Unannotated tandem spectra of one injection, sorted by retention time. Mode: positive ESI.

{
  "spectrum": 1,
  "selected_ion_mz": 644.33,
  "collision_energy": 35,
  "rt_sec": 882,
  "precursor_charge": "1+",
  "mz_array": [227.27, 244.27, 245.30, 293.99, 302.40, 338.43, 345.31, 401.19, 401.79, 458.58, 480.58, 498.14, 523.35, 544.94, 559.17, 565.84, 608.84, 612.35, 616.90, 625.25, 626.32, 627.36],
  "intensity_array": [3, 100, 11, 1, 2, 2, 10, 5, 2, 1, 1, 3, 3, 2, 1, 2, 15, 3, 5, 6, 10, 6]
}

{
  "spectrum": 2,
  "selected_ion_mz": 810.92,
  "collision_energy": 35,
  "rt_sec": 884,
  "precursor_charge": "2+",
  "mz_array": [665.77, 666.61, 679.83, 680.60, 681.48, 722.60, 723.74, 727.75, 736.66, 737.58, 787.93, 788.70, 793.17, 994.46, 1065.58, 1066.56, 1164.55, 1165.59, 1166.54, 1221.57, 1222.60, 1223.64],
  "intensity_array": [10, 11, 34, 35, 3, 16, 3, 5, 100, 17, 10, 9, 5, 3, 8, 5, 16, 11, 4, 7, 5, 3]
}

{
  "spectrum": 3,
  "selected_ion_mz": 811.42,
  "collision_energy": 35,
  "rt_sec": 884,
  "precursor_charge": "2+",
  "mz_array": [308.29, 665.97, 666.86, 679.86, 680.47, 681.10, 722.65, 723.53, 727.68, 728.49, 736.62, 737.57, 788.13, 793.63, 994.48, 1065.56, 1066.49, 1164.60, 1165.65, 1166.68, 1221.57, 1222.60],
  "intensity_array": [4, 14, 6, 34, 25, 7, 16, 4, 4, 3, 100, 18, 15, 6, 6, 9, 5, 17, 11, 4, 9, 5]
}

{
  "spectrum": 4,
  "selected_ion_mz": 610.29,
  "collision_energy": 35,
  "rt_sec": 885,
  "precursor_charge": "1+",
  "mz_array": [195.17, 236.12, 365.26, 366.28, 368.26, 395.36, 396.60, 397.30, 398.26, 399.23, 413.24, 434.26, 436.11, 448.30, 449.26, 450.40, 560.30, 577.34, 578.36, 591.30, 592.38, 593.41],
  "intensity_array": [16, 8, 14, 6, 8, 3, 8, 96, 24, 5, 3, 3, 13, 100, 25, 5, 2, 27, 7, 3, 3, 3]
}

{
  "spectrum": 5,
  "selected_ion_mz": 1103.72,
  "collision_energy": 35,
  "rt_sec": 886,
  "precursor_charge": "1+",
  "mz_array": [339.31, 485.49, 486.36, 514.44, 536.44, 607.37, 632.44, 647.42, 648.44, 665.28, 666.40, 667.47, 834.51, 874.55, 891.76, 892.44, 893.50, 1043.49, 1044.55, 1045.65, 1083.76, 1084.65],
  "intensity_array": [8, 17, 10, 8, 5, 9, 12, 24, 9, 100, 38, 12, 8, 5, 6, 13, 7, 40, 16, 5, 29, 11]
}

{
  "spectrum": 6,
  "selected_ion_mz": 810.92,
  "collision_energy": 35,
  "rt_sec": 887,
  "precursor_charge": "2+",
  "mz_array": [308.34, 538.39, 666.15, 667.06, 680.10, 681.15, 722.37, 723.15, 727.67, 736.63, 737.56, 788.21, 789.09, 793.31, 994.48, 995.58, 1065.58, 1066.62, 1164.58, 1165.56, 1221.55, 1222.73],
  "intensity_array": [5, 3, 19, 3, 60, 12, 7, 9, 4, 100, 17, 18, 5, 6, 5, 5, 11, 6, 17, 11, 6, 5]
}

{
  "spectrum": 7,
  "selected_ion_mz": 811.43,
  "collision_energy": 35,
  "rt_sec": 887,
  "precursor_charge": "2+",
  "mz_array": [456.24, 666.13, 667.22, 680.08, 681.09, 722.65, 723.62, 727.76, 736.61, 737.60, 787.89, 788.59, 793.28, 994.55, 1065.57, 1066.60, 1164.58, 1165.65, 1166.69, 1221.65, 1222.69, 1223.56],
  "intensity_array": [3, 13, 4, 58, 11, 15, 5, 6, 100, 27, 7, 14, 7, 5, 10, 7, 15, 11, 6, 9, 8, 3]
}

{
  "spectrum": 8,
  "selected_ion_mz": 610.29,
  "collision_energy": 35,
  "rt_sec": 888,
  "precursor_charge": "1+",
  "mz_array": [174.28, 195.09, 236.15, 364.60, 365.23, 366.15, 368.19, 369.33, 395.27, 396.51, 397.35, 398.35, 399.38, 434.31, 436.21, 437.24, 448.29, 449.34, 450.31, 577.35, 578.35, 591.27],
  "intensity_array": [3, 18, 8, 2, 10, 4, 13, 3, 5, 10, 100, 25, 4, 3, 13, 3, 94, 22, 4, 25, 7, 3]
}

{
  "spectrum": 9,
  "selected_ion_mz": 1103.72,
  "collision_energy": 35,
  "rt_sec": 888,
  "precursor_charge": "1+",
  "mz_array": [339.32, 485.39, 486.41, 607.41, 608.51, 632.25, 647.33, 648.36, 665.30, 666.31, 667.40, 668.17, 745.45, 834.35, 892.40, 1042.93, 1043.55, 1044.48, 1045.61, 1083.49, 1084.60, 1085.63],
  "intensity_array": [5, 12, 13, 12, 4, 6, 24, 11, 100, 28, 10, 4, 8, 6, 16, 6, 30, 23, 4, 18, 12, 5]
}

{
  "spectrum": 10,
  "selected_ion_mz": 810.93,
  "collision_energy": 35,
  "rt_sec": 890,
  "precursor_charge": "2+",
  "mz_array": [538.41, 666.09, 667.03, 680.12, 681.15, 722.65, 723.53, 727.84, 728.59, 736.59, 737.49, 788.08, 789.05, 792.88, 793.71, 994.50, 1065.54, 1164.62, 1165.55, 1166.63, 1221.63, 1222.66],
  "intensity_array": [3, 22, 7, 74, 13, 20, 5, 7, 3, 100, 23, 17, 4, 5, 9, 8, 10, 19, 14, 6, 11, 7]
}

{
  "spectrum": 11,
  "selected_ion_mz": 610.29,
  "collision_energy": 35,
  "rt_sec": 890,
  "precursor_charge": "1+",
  "mz_array": [174.10, 195.11, 224.17, 236.23, 365.22, 366.34, 368.29, 395.27, 397.24, 398.33, 399.42, 434.29, 436.23, 437.16, 448.26, 449.30, 450.29, 577.29, 578.33, 579.38, 591.22, 592.38],
  "intensity_array": [3, 16, 3, 8, 10, 5, 10, 4, 100, 24, 2, 4, 12, 3, 93, 20, 4, 24, 7, 3, 2, 3]
}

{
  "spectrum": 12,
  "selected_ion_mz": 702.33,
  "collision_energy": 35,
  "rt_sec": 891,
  "mz_array": [226.23, 258.31, 259.16, 276.07, 355.19, 356.24, 373.23, 374.32, 451.56, 474.25, 475.23, 555.24, 667.04, 682.81, 684.53, 685.50],
  "intensity_array": [10, 2, 3, 1, 1, 9, 100, 20, 1, 16, 2, 4, 2, 1, 12, 3]
}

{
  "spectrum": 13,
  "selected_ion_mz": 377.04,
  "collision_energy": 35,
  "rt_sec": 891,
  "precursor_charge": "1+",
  "mz_array": [308.02, 309.17, 310.07],
  "intensity_array": [100, 17, 85]
}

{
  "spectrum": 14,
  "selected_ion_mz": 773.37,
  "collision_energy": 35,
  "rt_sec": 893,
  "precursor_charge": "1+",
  "mz_array": [226.24, 258.23, 259.20, 356.34, 373.27, 374.35, 401.23, 474.32, 475.38, 587.24, 608.41, 626.28, 627.41, 737.53, 755.32, 756.42],
  "intensity_array": [4, 3, 2, 5, 100, 12, 2, 8, 2, 1, 2, 7, 2, 1, 9, 4]
}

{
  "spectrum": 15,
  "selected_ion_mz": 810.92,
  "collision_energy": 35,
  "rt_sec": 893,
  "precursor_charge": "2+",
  "mz_array": [308.22, 666.12, 666.99, 680.13, 681.11, 722.71, 723.49, 727.57, 736.63, 737.58, 788.11, 789.09, 792.88, 793.58, 994.48, 1065.54, 1066.57, 1164.59, 1165.63, 1166.61, 1221.60, 1222.57],
  "intensity_array": [3, 17, 6, 58, 12, 17, 3, 6, 100, 18, 17, 4, 4, 7, 6, 8, 3, 19, 12, 5, 10, 6]
}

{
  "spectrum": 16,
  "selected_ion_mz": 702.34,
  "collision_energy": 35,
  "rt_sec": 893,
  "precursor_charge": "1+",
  "mz_array": [226.18, 258.30, 259.24, 276.12, 355.48, 356.31, 373.20, 374.27, 474.37, 475.32, 537.15, 555.18, 684.43, 685.39],
  "intensity_array": [10, 4, 2, 1, 2, 5, 100, 16, 12, 1, 1, 3, 14, 5]
}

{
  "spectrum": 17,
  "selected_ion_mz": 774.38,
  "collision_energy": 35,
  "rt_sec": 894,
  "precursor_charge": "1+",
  "mz_array": [226.14, 258.14, 259.16, 355.22, 356.32, 373.23, 374.20, 375.17, 401.32, 474.29, 475.37, 587.30, 608.18, 626.30, 627.28, 755.37, 756.45, 757.41],
  "intensity_array": [5, 3, 3, 1, 7, 100, 16, 1, 1, 9, 2, 1, 2, 7, 3, 8, 4, 1]
}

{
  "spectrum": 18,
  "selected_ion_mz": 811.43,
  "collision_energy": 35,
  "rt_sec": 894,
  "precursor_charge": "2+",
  "mz_array": [665.76, 666.67, 671.22, 679.81, 680.50, 681.55, 722.78, 727.69, 728.62, 736.64, 737.62, 788.18, 793.21, 794.20, 994.64, 1065.54, 1066.49, 1164.69, 1165.67, 1166.73, 1221.64, 1222.62],
  "intensity_array": [10, 9, 3, 33, 33, 6, 18, 6, 4, 100, 27, 22, 8, 3, 5, 10, 3, 25, 12, 5, 7, 6]
}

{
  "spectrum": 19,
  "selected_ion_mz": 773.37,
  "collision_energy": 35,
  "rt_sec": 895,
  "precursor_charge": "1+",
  "mz_array": [226.14, 258.22, 259.18, 276.04, 355.23, 356.20, 373.21, 374.28, 401.26, 474.19, 475.30, 587.28, 608.35, 626.28, 627.37, 755.29, 756.42],
  "intensity_array": [5, 3, 2, 1, 1, 6, 100, 16, 2, 8, 1, 3, 3, 8, 2, 10, 3]
}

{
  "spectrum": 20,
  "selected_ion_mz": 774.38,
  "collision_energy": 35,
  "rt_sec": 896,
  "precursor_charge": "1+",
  "mz_array": [226.26, 258.31, 259.19, 276.19, 355.24, 356.23, 373.23, 374.24, 375.34, 401.28, 474.24, 475.30, 587.37, 608.36, 609.36, 626.32, 627.31, 755.36, 756.34],
  "intensity_array": [5, 4, 2, 2, 2, 7, 100, 13, 3, 2, 8, 1, 2, 2, 1, 7, 1, 10, 4]
}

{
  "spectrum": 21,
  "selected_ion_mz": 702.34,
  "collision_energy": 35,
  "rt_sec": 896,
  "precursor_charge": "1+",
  "mz_array": [226.20, 258.19, 259.18, 276.13, 356.13, 373.24, 374.24, 456.33, 474.19, 475.23, 555.34, 684.31, 685.32],
  "intensity_array": [9, 2, 2, 2, 5, 100, 16, 1, 11, 2, 2, 14, 4]
}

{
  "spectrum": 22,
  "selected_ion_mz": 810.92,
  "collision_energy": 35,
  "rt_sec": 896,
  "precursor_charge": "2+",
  "mz_array": [538.39, 666.16, 680.08, 681.01, 722.38, 723.17, 727.49, 728.12, 736.36, 737.09, 788.19, 789.10, 793.23, 794.01, 994.44, 1065.63, 1066.65, 1164.54, 1165.64, 1166.84, 1221.58, 1222.65],
  "intensity_array": [5, 31, 86, 21, 13, 15, 6, 9, 100, 98, 27, 9, 17, 6, 7, 18, 8, 27, 30, 6, 12, 12]
}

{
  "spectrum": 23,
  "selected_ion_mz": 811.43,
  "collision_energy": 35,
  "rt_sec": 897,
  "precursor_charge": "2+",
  "mz_array": [439.17, 666.10, 666.98, 680.12, 681.11, 722.67, 723.54, 727.65, 736.66, 737.56, 788.14, 789.13, 793.44, 994.51, 1065.64, 1066.62, 1164.53, 1165.54, 1166.55, 1221.57, 1222.68, 1223.56],
  "intensity_array": [3, 17, 5, 62, 9, 15, 3, 6, 100, 21, 17, 4, 11, 3, 8, 4, 16, 10, 4, 7, 5, 3]
}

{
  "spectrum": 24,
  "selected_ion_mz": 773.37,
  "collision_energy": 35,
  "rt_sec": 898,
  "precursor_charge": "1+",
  "mz_array": [226.21, 258.16, 259.14, 276.36, 355.36, 356.33, 357.27, 373.22, 374.31, 401.20, 474.34, 475.38, 587.25, 608.17, 609.40, 626.37, 627.32, 737.48, 755.33, 756.34],
  "intensity_array": [5, 5, 2, 2, 2, 6, 1, 100, 11, 1, 10, 1, 1, 2, 2, 7, 2, 2, 8, 3]
}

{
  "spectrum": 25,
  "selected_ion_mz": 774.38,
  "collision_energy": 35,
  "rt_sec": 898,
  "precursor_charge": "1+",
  "mz_array": [226.10, 258.22, 259.23, 276.15, 356.18, 373.24, 374.22, 375.29, 401.19, 474.29, 475.37, 587.32, 608.38, 626.21, 627.28, 737.31, 755.40, 756.33, 757.42],
  "intensity_array": [5, 3, 1, 2, 5, 100, 19, 2, 2, 9, 2, 2, 2, 8, 3, 1, 8, 4, 1]
}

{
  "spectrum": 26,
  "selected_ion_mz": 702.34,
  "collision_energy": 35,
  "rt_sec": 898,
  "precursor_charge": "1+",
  "mz_array": [226.19, 258.28, 259.28, 355.20, 356.21, 373.25, 374.25, 474.29, 475.35, 555.21, 666.47, 684.34, 685.32],
  "intensity_array": [8, 4, 1, 1, 5, 100, 13, 14, 2, 2, 1, 11, 4]
}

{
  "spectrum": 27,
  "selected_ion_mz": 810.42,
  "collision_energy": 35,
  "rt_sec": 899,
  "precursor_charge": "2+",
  "mz_array": [665.85, 666.62, 680.13, 681.04, 681.81, 722.33, 723.16, 727.82, 736.47, 737.09, 738.09, 788.13, 789.17, 793.22, 994.59, 1065.58, 1164.64, 1165.58, 1166.56, 1221.62, 1222.70, 1223.69],
  "intensity_array": [14, 22, 100, 10, 8, 16, 16, 9, 99, 89, 11, 30, 10, 16, 6, 16, 32, 19, 7, 12, 10, 6]
}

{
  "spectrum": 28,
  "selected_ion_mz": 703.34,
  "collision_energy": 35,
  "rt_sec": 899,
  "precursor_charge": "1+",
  "mz_array": [226.25, 227.28, 258.23, 259.23, 276.20, 355.21, 356.29, 373.26, 374.31, 375.23, 474.29, 475.27, 555.14, 684.29, 685.36, 686.48],
  "intensity_array": [9, 1, 2, 2, 1, 1, 4, 100, 15, 2, 12, 3, 3, 12, 4, 1]
}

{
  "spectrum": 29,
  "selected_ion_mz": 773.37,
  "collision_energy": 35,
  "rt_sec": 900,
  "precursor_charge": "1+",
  "mz_array": [226.16, 258.14, 259.19, 276.21, 356.22, 357.26, 373.27, 374.36, 401.28, 474.30, 475.37, 587.27, 608.37, 609.33, 626.26, 627.35, 737.40, 738.28, 755.32, 756.31],
  "intensity_array": [6, 3, 2, 2, 7, 1, 100, 13, 2, 9, 1, 2, 1, 1, 8, 2, 1, 2, 8, 5]
}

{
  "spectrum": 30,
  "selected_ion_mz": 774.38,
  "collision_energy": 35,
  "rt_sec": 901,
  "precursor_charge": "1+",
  "mz_array": [226.14, 227.28, 258.17, 259.22, 276.23, 356.23, 357.25, 373.24, 374.27, 375.35, 401.27, 474.25, 475.25, 587.35, 608.36, 626.31, 627.30, 755.36, 756.40, 757.58],
  "intensity_array": [4, 1, 3, 1, 1, 7, 1, 100, 18, 2, 2, 9, 2, 2, 2, 8, 2, 7, 4, 2]
}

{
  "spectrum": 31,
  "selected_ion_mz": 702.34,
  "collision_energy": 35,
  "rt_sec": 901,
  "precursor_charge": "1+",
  "mz_array": [226.20, 227.29, 258.22, 259.18, 355.49, 356.21, 357.22, 373.15, 374.24, 474.29, 475.21, 555.20, 684.32, 685.32],
  "intensity_array": [7, 1, 2, 2, 1, 6, 1, 100, 13, 12, 2, 2, 11, 4]
}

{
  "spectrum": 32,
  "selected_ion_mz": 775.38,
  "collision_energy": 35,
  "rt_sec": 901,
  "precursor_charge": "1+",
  "mz_array": [226.05, 258.25, 259.29, 356.17, 373.24, 374.27, 375.29, 401.29, 474.32, 475.40, 587.25, 608.16, 626.28, 627.47, 737.54, 755.29, 756.34],
  "intensity_array": [4, 3, 1, 8, 100, 18, 3, 2, 8, 2, 1, 1, 9, 2, 1, 7, 5]
}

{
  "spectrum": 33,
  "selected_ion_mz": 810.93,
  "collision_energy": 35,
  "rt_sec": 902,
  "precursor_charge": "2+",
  "mz_array": [308.15, 456.32, 666.09, 667.09, 680.06, 681.04, 722.65, 727.80, 736.02, 736.65, 737.58, 788.18, 789.01, 793.40, 994.58, 1065.56, 1066.48, 1164.60, 1165.66, 1166.77, 1221.61, 1222.69],
  "intensity_array": [3, 3, 24, 5, 61, 14, 17, 8, 6, 100, 24, 17, 7, 10, 6, 8, 5, 22, 12, 4, 9, 7]
}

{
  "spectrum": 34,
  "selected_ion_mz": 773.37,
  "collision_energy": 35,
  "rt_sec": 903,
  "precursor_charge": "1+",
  "mz_array": [226.27, 258.14, 259.21, 276.19, 355.33, 356.33, 373.21, 374.29, 401.28, 474.26, 475.36, 587.30, 608.29, 626.29, 627.35, 737.34, 755.35, 756.33],
  "intensity_array": [4, 3, 2, 2, 2, 6, 100, 18, 2, 8, 2, 1, 2, 6, 2, 1, 8, 4]
}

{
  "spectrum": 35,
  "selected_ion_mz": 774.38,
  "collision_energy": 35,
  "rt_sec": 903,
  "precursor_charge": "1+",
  "mz_array": [226.18, 258.23, 259.23, 355.30, 356.20, 373.20, 374.34, 375.36, 401.31, 474.26, 475.35, 587.28, 608.48, 626.28, 627.32, 738.38, 755.36, 756.36, 757.48],
  "intensity_array": [4, 3, 2, 1, 5, 100, 16, 2, 2, 9, 1, 1, 1, 7, 3, 1, 7, 4, 1]
}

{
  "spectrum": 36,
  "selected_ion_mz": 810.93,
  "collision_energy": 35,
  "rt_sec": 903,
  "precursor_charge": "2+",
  "mz_array": [666.13, 667.08, 679.87, 680.55, 681.51, 722.67, 728.15, 736.38, 737.08, 738.13, 788.11, 789.03, 793.29, 794.09, 994.52, 1065.44, 1066.58, 1164.57, 1165.63, 1166.65, 1221.66, 1222.57],
  "intensity_array": [33, 8, 61, 47, 6, 33, 11, 100, 93, 7, 32, 9, 13, 9, 8, 11, 6, 38, 18, 6, 16, 7]
}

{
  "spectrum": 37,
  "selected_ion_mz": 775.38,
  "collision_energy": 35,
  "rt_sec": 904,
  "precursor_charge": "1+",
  "mz_array": [226.21, 258.18, 259.14, 276.13, 355.49, 356.23, 373.22, 374.25, 375.32, 401.29, 474.28, 475.38, 587.27, 608.43, 609.34, 626.26, 627.33, 755.34, 756.39],
  "intensity_array": [5, 3, 1, 1, 2, 5, 100, 16, 2, 2, 7, 1, 2, 1, 1, 8, 3, 9, 5]
}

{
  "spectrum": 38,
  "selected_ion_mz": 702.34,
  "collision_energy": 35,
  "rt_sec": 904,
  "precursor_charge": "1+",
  "mz_array": [226.17, 258.23, 259.34, 355.58, 356.39, 357.43, 358.91, 373.21, 374.24, 409.25, 473.54, 474.27, 475.25, 506.43, 550.04, 555.79, 657.83, 679.99, 682.51, 684.30, 685.42, 691.67],
  "intensity_array": [8, 2, 2, 2, 4, 2, 2, 100, 18, 1, 3, 11, 4, 1, 2, 2, 3, 3, 2, 6, 3, 3]
}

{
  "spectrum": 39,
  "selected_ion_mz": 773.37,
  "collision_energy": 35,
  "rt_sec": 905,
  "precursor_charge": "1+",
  "mz_array": [226.24, 241.17, 258.25, 259.28, 356.32, 357.23, 373.21, 374.30, 401.23, 474.37, 570.63, 587.37, 608.35, 626.38, 627.25, 755.41, 756.37],
  "intensity_array": [5, 1, 2, 3, 5, 1, 100, 12, 1, 8, 1, 2, 1, 7, 1, 9, 2]
}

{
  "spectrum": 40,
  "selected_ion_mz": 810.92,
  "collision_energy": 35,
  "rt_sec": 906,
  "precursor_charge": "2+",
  "mz_array": [665.84, 666.60, 679.83, 680.57, 681.53, 722.70, 723.62, 727.72, 736.61, 737.66, 787.88, 788.62, 793.27, 794.11, 994.59, 1065.49, 1066.56, 1164.63, 1165.63, 1166.64, 1221.63, 1222.56],
  "intensity_array": [10, 11, 37, 32, 4, 15, 4, 5, 100, 16, 6, 12, 8, 3, 5, 9, 4, 19, 13, 4, 7, 4]
}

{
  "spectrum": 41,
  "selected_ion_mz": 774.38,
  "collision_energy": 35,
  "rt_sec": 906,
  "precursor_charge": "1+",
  "mz_array": [226.18, 258.12, 259.08, 276.32, 356.05, 373.21, 374.30, 375.34, 401.31, 474.25, 475.40, 587.18, 608.43, 609.36, 626.24, 627.17, 737.44, 755.37, 756.43, 757.40],
  "intensity_array": [6, 4, 2, 2, 6, 100, 19, 2, 2, 9, 3, 2, 2, 1, 9, 2, 1, 8, 5, 2]
}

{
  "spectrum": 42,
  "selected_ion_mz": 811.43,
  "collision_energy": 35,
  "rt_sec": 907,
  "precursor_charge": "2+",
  "mz_array": [666.12, 667.15, 679.87, 680.59, 722.69, 723.55, 727.59, 728.56, 736.67, 737.58, 788.27, 789.11, 793.27, 793.96, 994.58, 1065.52, 1066.60, 1164.57, 1165.66, 1166.64, 1221.59, 1222.71],
  "intensity_array": [16, 4, 30, 39, 13, 4, 4, 4, 100, 22, 18, 3, 7, 3, 5, 8, 4, 17, 11, 4, 8, 7]
}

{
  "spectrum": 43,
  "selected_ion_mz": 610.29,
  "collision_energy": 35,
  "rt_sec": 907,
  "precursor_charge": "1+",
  "mz_array": [174.15, 195.11, 224.15, 236.25, 365.22, 366.32, 368.25, 369.29, 395.22, 397.23, 398.34, 399.36, 436.22, 437.34, 448.25, 449.26, 450.28, 577.32, 578.40, 591.27, 592.31, 593.18],
  "intensity_array": [2, 19, 3, 8, 14, 5, 8, 2, 4, 100, 23, 2, 14, 3, 94, 26, 3, 23, 7, 3, 4, 3]
}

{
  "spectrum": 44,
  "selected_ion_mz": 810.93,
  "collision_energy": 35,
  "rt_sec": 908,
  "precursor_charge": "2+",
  "mz_array": [308.25, 666.14, 679.85, 680.57, 722.45, 723.30, 728.14, 736.35, 737.11, 738.04, 788.21, 789.10, 793.27, 794.19, 995.51, 1065.42, 1066.48, 1164.53, 1165.59, 1221.64, 1222.58, 1223.58],
  "intensity_array": [6, 34, 62, 66, 19, 12, 8, 100, 98, 6, 36, 6, 16, 8, 7, 13, 9, 36, 24, 16, 12, 7]
}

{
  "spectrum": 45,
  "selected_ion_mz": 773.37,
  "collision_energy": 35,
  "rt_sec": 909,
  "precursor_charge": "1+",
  "mz_array": [226.20, 258.42, 276.44, 356.25, 373.22, 374.35, 377.42, 438.20, 456.38, 474.47, 475.34, 479.12, 539.39, 587.13, 588.27, 598.45, 609.51, 626.36, 627.27, 738.48, 755.44, 756.41],
  "intensity_array": [4, 3, 2, 5, 100, 13, 1, 1, 1, 11, 2, 1, 1, 2, 2, 2, 2, 9, 3, 1, 15, 3]
}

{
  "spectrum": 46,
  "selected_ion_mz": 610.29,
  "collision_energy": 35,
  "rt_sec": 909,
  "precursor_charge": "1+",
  "mz_array": [174.18, 195.23, 224.24, 236.14, 365.21, 366.27, 368.26, 369.16, 396.26, 397.29, 398.31, 399.47, 434.22, 436.29, 437.33, 448.24, 449.39, 450.35, 577.30, 578.29, 591.43, 592.29],
  "intensity_array": [5, 16, 3, 11, 12, 5, 12, 2, 6, 100, 21, 3, 3, 14, 3, 96, 23, 4, 24, 8, 4, 4]
}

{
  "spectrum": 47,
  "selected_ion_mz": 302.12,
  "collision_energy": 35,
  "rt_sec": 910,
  "mz_array": [156.10, 173.07, 174.17, 284.20, 285.27],
  "intensity_array": [9, 100, 7, 57, 7]
}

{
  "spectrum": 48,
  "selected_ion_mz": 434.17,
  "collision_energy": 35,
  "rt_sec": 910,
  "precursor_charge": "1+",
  "mz_array": [128.07, 129.10, 302.17, 397.05, 398.29, 415.30, 416.19, 416.83],
  "intensity_array": [100, 8, 2, 1, 1, 5, 3, 2]
}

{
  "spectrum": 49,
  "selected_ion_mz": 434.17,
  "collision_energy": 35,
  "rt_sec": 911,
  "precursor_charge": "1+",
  "mz_array": [128.08, 129.07, 287.16, 414.57, 415.35, 416.19, 417.25],
  "intensity_array": [100, 6, 1, 1, 1, 2, 3]
}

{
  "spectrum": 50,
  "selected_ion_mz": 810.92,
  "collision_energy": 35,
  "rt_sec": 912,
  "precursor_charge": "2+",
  "mz_array": [666.18, 666.93, 680.14, 681.01, 722.46, 723.08, 728.00, 736.40, 737.17, 788.16, 789.16, 793.29, 793.93, 994.49, 995.64, 1065.53, 1066.59, 1164.65, 1165.63, 1166.74, 1221.53, 1222.62],
  "intensity_array": [19, 5, 78, 17, 24, 14, 5, 78, 100, 32, 7, 9, 5, 8, 5, 12, 10, 32, 11, 6, 13, 7]
}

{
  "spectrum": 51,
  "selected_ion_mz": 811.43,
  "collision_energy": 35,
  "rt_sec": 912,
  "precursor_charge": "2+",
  "mz_array": [308.37, 665.84, 666.63, 679.87, 680.54, 681.57, 722.66, 727.84, 736.37, 737.15, 788.14, 789.30, 793.19, 794.20, 994.46, 1065.52, 1066.53, 1164.56, 1165.65, 1166.77, 1221.55, 1222.67],
  "intensity_array": [4, 14, 12, 48, 39, 5, 22, 11, 87, 100, 25, 7, 10, 7, 6, 10, 8, 23, 16, 6, 13, 8]
}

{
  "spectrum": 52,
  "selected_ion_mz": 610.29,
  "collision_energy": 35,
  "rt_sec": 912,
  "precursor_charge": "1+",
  "mz_array": [174.29, 195.09, 224.30, 236.10, 365.28, 366.34, 368.34, 381.36, 395.40, 396.34, 397.34, 398.36, 399.33, 413.25, 434.18, 436.26, 448.29, 449.39, 450.31, 577.32, 578.33, 591.19],
  "intensity_array": [4, 17, 3, 10, 11, 5, 10, 3, 3, 5, 92, 27, 4, 3, 3, 13, 100, 21, 4, 21, 8, 3]
}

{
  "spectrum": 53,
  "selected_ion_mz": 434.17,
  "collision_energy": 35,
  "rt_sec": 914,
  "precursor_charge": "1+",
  "mz_array": [128.11, 129.10],
  "intensity_array": [100, 6]
}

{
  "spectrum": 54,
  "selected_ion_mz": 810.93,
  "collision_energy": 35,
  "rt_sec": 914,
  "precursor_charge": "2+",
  "mz_array": [666.17, 666.93, 680.10, 681.13, 722.68, 723.63, 727.65, 736.59, 737.57, 780.36, 787.99, 788.70, 789.55, 793.28, 794.17, 1065.67, 1066.58, 1164.60, 1165.54, 1166.63, 1221.65, 1222.64],
  "intensity_array": [18, 3, 59, 10, 14, 5, 7, 100, 18, 4, 8, 8, 4, 9, 5, 8, 5, 20, 9, 4, 8, 6]
}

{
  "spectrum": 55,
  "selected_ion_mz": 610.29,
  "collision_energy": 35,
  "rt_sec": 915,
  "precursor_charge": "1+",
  "mz_array": [174.23, 195.16, 236.15, 337.31, 348.28, 365.26, 366.33, 368.21, 369.25, 395.40, 397.21, 398.32, 399.34, 413.29, 434.33, 436.14, 448.26, 449.24, 450.34, 577.38, 578.41, 592.34],
  "intensity_array": [4, 15, 8, 2, 4, 13, 5, 11, 3, 4, 100, 23, 3, 3, 2, 13, 91, 25, 4, 24, 11, 3]
}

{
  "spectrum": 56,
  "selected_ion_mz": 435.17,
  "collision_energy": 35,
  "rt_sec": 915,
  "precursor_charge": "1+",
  "mz_array": [128.13, 129.17],
  "intensity_array": [100, 7]
}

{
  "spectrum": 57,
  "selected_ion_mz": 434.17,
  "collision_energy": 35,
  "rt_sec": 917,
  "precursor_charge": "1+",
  "mz_array": [128.09, 129.15],
  "intensity_array": [100, 6]
}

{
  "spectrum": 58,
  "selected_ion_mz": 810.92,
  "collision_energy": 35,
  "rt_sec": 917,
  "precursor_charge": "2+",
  "mz_array": [308.36, 666.21, 667.03, 680.04, 680.96, 722.61, 723.52, 727.67, 736.63, 737.53, 787.80, 788.48, 793.06, 793.77, 994.41, 995.42, 1065.52, 1066.47, 1164.58, 1165.60, 1221.62, 1222.76],
  "intensity_array": [4, 13, 5, 57, 11, 14, 3, 7, 100, 21, 8, 9, 6, 5, 3, 3, 10, 6, 17, 11, 8, 7]
}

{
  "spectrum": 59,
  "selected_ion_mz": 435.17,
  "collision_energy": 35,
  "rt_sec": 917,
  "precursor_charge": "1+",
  "mz_array": [128.07, 129.07, 416.38, 423.46],
  "intensity_array": [100, 6, 1, 1]
}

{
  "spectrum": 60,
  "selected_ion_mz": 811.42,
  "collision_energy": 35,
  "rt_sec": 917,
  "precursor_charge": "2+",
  "mz_array": [665.83, 666.58, 680.10, 681.13, 722.59, 723.70, 727.71, 728.52, 736.65, 737.59, 787.91, 788.54, 793.16, 794.04, 994.54, 1065.47, 1066.59, 1164.56, 1165.59, 1166.70, 1221.54, 1222.68],
  "intensity_array": [9, 10, 54, 11, 14, 4, 6, 3, 100, 20, 12, 11, 7, 3, 5, 9, 4, 19, 9, 3, 7, 5]
}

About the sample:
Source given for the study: Glycine max
MS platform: LTQ-FT (Thermo Fisher Scientific)
Run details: organism: Glycine max; tissue: green seed; cultivar: Kamogawashichiri
Study: Comparison of seed metabolites among soybean varieties
Repository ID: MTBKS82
